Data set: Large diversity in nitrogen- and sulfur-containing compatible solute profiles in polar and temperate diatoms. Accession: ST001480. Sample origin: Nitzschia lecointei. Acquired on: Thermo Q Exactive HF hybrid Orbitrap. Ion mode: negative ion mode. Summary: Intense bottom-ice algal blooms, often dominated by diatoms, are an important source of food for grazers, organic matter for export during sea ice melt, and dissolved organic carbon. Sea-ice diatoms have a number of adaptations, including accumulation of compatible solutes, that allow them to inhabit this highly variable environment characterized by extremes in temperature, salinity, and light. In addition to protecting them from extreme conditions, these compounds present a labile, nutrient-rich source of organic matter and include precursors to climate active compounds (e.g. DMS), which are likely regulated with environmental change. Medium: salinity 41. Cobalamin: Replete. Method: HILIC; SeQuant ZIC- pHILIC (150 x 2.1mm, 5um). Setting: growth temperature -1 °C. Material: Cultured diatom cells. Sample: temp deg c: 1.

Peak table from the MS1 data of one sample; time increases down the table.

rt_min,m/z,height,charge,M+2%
7.18,339.904,1.4e5,-,-
7.18,84.008,1.4e5,-,-
7.18,311.169,1.1e5,-,-
7.19,95.979,4.2e5,-,-
7.21,227.463,1.8e5,-,-
7.21,91.021,1.4e5,-,-
7.23,346.872,1.4e5,-,-
7.23,88.003,1.0e5,-,-
7.24,130.086,6.9e5,-,-
7.24,61.115,6.3e5,-,-
7.24,133.051,1.7e5,-,-
7.26,60.967,7.4e5,-,-
7.26,61.017,5.0e5,-,-
7.26,132.056,4.7e5,-,-
7.26,82.029,3.2e5,-,-
7.26,111.055,1.5e5,-,-
7.26,137.940,1.3e5,-,-
7.27,123.901,1.7e5,-,-
7.30,257.734,3.0e5,-,-
7.30,259.732,2.8e5,-,-
7.32,61.003,6.7e5,-,-
7.32,61.027,3.0e5,-,-
7.32,61.004,2.0e5,-,-
7.32,176.817,1.8e5,-,-
7.32,255.736,1.0e5,-,-
7.33,112.998,9.8e4,-,-
7.35,178.815,2.7e5,-,-
7.35,213.784,2.4e5,-,-
7.35,311.169,1.1e5,-,-
7.38,211.786,1.3e5,-,-
7.40,91.029,4.9e5,-,-
7.40,92.024,3.1e5,-,-
7.40,60.979,2.7e5,-,-
7.40,116.927,2.4e5,-,-
7.40,215.781,1.9e5,-,-
7.40,84.008,1.3e5,-,-
7.40,111.055,1.0e5,-,-
7.41,180.812,1.2e5,-,-
7.41,95.024,8.8e4,-,-
7.43,109.040,5.8e5,-,-
7.43,61.004,1.7e5,-,-
7.43,89.023,1.1e5,-,-
7.43,137.891,1.1e5,-,-
7.44,148.043,1.5e5,-,-
7.44,158.844,1.3e5,-,-
7.44,92.049,1.3e5,-,-
7.44,199.170,1.3e5,-,-
7.44,366.090,1.1e5,-,-
7.44,206.163,9.7e4,-,-
7.46,160.842,2.0e5,-,-
7.47,160.061,7.2e5,-,-
7.47,96.976,1.4e5,-,-
7.47,162.840,1.3e5,-,-
7.47,155.037,1.2e5,-,-
7.47,325.185,8.3e4,-,-
7.49,214.081,1.1e5,-,-
7.49,152.985,8.9e4,-,-
7.50,136.891,6.4e5,-,-
7.50,91.029,6.2e5,-,-
7.50,120.056,5.0e5,-,-
7.50,134.035,2.9e5,-,-
7.50,157.011,8.9e4,-,-
7.52,129.038,1.8e5,-,-
7.52,136.877,1.3e5,-,-
7.53,256.910,2.0e5,-,-
7.53,185.022,1.1e5,-,-
7.55,115.075,1.2e5,-,-
7.55,96.008,8.1e4,-,-
7.56,323.150,3.9e5,-,-
7.56,196.028,3.6e5,-,-
7.56,312.015,1.6e5,-,-
7.58,152.995,4.1e5,-,-
7.58,60.957,2.0e5,-,-
7.58,258.908,1.8e5,-,-
7.58,71.013,1.4e5,-,-
7.58,369.065,9.0e4,-,-
7.61,60.869,4.4e5,-,-
7.61,170.833,1.1e5,-,-
7.62,214.080,1.7e5,-,-
7.62,101.060,8.6e4,-,-
7.65,92.024,3.5e5,-,-
7.65,147.067,1.5e5,-,-
7.65,61.037,1.4e5,-,-
7.65,171.138,1.2e5,-,-
7.65,95.024,1.1e5,-,-
7.65,87.008,9.2e4,-,-
7.65,137.940,8.9e4,-,-
7.67,429.094,3.8e5,-,-
7.69,197.996,9.6e4,-,-
7.70,115.039,1.1e5,-,-
7.70,117.018,8.2e4,-,-
7.72,227.458,1.7e5,-,-
7.72,61.004,1.5e5,-,-
7.72,354.006,1.4e5,-,-
7.72,101.023,9.4e4,-,-
7.73,430.086,2.9e5,-,-
7.73,352.007,1.3e5,-,-
7.73,91.021,8.5e4,-,-
7.74,123.055,1.8e5,-,-
7.74,214.081,1.4e5,-,-
